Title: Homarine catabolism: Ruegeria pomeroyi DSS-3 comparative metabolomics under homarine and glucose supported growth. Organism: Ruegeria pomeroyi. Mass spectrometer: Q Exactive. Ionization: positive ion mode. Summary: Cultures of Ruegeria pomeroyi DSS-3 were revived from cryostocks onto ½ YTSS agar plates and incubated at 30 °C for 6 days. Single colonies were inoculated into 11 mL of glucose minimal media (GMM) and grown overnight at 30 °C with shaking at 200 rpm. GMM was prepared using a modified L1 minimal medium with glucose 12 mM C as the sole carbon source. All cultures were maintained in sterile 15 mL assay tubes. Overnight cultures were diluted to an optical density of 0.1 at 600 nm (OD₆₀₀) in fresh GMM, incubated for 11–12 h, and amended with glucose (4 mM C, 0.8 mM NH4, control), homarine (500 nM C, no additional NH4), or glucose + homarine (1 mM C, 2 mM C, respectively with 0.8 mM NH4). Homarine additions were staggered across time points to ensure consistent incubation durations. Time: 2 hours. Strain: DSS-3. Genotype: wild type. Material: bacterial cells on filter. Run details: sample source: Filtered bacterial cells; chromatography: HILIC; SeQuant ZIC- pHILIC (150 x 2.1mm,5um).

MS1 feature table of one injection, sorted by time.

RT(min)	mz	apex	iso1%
2.22	251.1126	3.0e4	-
2.22	278.1232	3.0e4	-
2.22	316.2846	3.0e4	-
2.22	167.0815	2.6e4	-
2.22	646.2913	2.5e4	-
2.22	218.1388	2.4e4	-
2.22	258.1703	2.2e4	-
2.24	315.1908	1.6e5	-
2.24	192.0957	1.5e5	-
2.24	188.1282	1.4e5	-
2.24	269.0631	1.4e5	-
2.24	152.0707	1.1e5	-
2.24	189.1234	1.1e5	-
2.24	186.1125	1.0e5	-
2.24	229.0709	9.8e4	-
2.24	342.1760	9.0e4	-
2.24	279.1340	8.8e4	-
2.24	290.1217	7.9e4	-
2.24	219.1226	7.8e4	-
2.24	328.1605	7.7e4	-
2.24	253.1282	7.7e4	-
2.24	292.1391	7.5e4	-
2.24	445.1833	7.4e4	32
2.24	231.1339	7.1e4	-
2.24	450.2488	6.9e4	-
2.24	359.2427	6.4e4	-
2.24	156.1020	6.3e4	-
2.24	313.1769	6.1e4	-
2.24	174.0551	5.7e4	-
2.24	270.1550	5.7e4	-
2.24	124.1123	5.1e4	-
2.24	268.1391	5.0e4	-
2.24	326.1444	5.0e4	-
2.24	142.0863	4.9e4	-
2.24	275.1602	4.8e4	-
2.24	381.1564	4.6e4	-
2.24	318.1537	4.4e4	-
2.24	890.3429	4.2e4	-
2.24	292.1754	3.8e4	-
2.24	193.1023	3.6e4	-
2.24	233.1128	3.6e4	-
2.24	136.1000	3.6e4	-
2.24	171.1018	3.6e4	-
2.24	127.0504	3.4e4	-
2.24	443.1616	3.3e4	-
2.24	454.1894	3.3e4	-
2.24	228.1231	3.3e4	-
2.24	212.0740	3.3e4	-
2.24	417.2482	3.3e4	-
2.24	198.1125	3.2e4	-
2.24	216.1232	3.2e4	-
2.24	231.1229	3.2e4	-
2.24	131.1181	3.2e4	-
2.24	127.0754	3.1e4	-
2.24	203.0914	3.1e4	-
2.24	160.0969	3.0e4	-
2.24	315.1580	3.0e4	-
2.24	367.1726	2.7e4	-
2.24	213.0934	2.5e4	-
2.24	113.0601	2.5e4	-
2.24	238.1287	2.5e4	-
2.24	258.2793	2.3e4	-
2.24	139.0754	2.2e4	-
2.24	137.0710	2.2e4	-
2.24	226.8435	2.1e4	-
2.24	87.0446	2.1e4	-
2.24	240.1707	1.9e4	-
2.24	116.0167	1.9e4	-
2.24	213.1235	1.9e4	-
2.24	182.0812	1.9e4	-
2.24	149.0598	1.8e4	-
2.25	206.1389	8.8e4	-
2.25	223.1178	7.8e4	-
2.25	205.1072	7.5e4	-
2.25	154.0863	5.9e4	-
2.25	82.0658	4.2e4	-
2.25	155.0339	3.8e4	-
2.25	158.0813	3.7e4	-
2.25	580.2176	3.5e4	-
2.25	330.2637	3.1e4	-
2.25	225.1234	2.4e4	-
2.27	89.1079	2.6e4	-
2.27	222.1126	2.4e4	-
2.27	106.0655	2.3e4	-
2.27	226.2107	2.1e4	-
2.27	148.0966	1.9e4	-
2.27	114.0554	1.8e4	-
2.28	105.0744	1.4e5	-
2.28	176.1394	2.6e4	-
2.28	558.4209	1.9e4	-
2.30	147.0805	3.4e4	-
2.30	361.1969	2.3e4	-
2.30	97.9918	2.2e4	-
2.32	137.0823	4.4e4	-
2.32	136.0216	3.2e4	-
2.32	156.0769	2.2e4	-
2.32	244.1180	2.2e4	-
2.32	231.2511	2.1e4	-
2.32	169.1083	2.0e4	-
2.33	164.0931	2.6e4	-
